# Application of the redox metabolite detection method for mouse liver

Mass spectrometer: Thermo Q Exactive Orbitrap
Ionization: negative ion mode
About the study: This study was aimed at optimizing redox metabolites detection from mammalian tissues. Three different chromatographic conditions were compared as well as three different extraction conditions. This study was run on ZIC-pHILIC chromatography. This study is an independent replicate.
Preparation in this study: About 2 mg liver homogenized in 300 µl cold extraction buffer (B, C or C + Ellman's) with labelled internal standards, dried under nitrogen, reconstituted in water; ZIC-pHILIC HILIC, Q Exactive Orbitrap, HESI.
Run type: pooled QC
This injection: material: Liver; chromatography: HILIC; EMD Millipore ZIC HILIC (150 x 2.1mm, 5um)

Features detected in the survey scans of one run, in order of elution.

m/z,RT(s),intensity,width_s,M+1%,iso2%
496.887,213,8.6e4,7,-,-
813.927,215,3.8e5,13,61,-
242.221,215,1.1e5,9,-,-
82.996,216,2.3e5,21,-,-
307.003,216,2.1e5,6,-,-
395.168,216,1.3e5,6,-,-
372.957,216,1.1e5,6,-,-
258.012,218,2.4e5,7,-,-
214.995,218,2.0e5,6,-,-
529.963,218,1.7e5,6,-,-
254.221,218,1.4e5,4,-,-
89.024,219,4.0e5,48,-,-
135.030,219,2.1e5,6,-,-
343.968,219,1.9e5,7,-,-
109.983,219,1.7e5,6,-,-
259.963,221,3.2e5,4,-,-
353.975,221,2.5e5,6,-,-
661.122,222,3.1e5,14,-,-
269.248,222,2.8e5,4,-,-
262.977,222,2.6e5,4,-,-
228.996,222,2.5e5,6,-,-
394.877,224,3.9e5,7,-,-
257.940,224,3.5e5,4,-,-
201.996,225,3.7e5,9,-,-
234.985,227,2.8e5,7,-,-
279.233,228,4.0e5,4,-,-
265.147,228,3.2e5,4,-,-
255.527,229,1.0e5,6,-,-
261.510,235,3.9e5,21,-,-
661.123,235,1.7e5,9,-,-
305.978,237,3.8e5,16,-,-
258.998,237,2.6e5,9,-,-
394.753,241,3.5e5,6,-,-
282.252,243,3.7e5,78,-,-
661.122,243,2.8e5,23,-,-
82.996,244,3.5e5,6,-,-
395.015,244,3.1e5,7,-,-
307.004,244,3.0e5,3,-,-
394.908,244,2.8e5,4,-,-
531.944,244,2.7e5,21,-,-
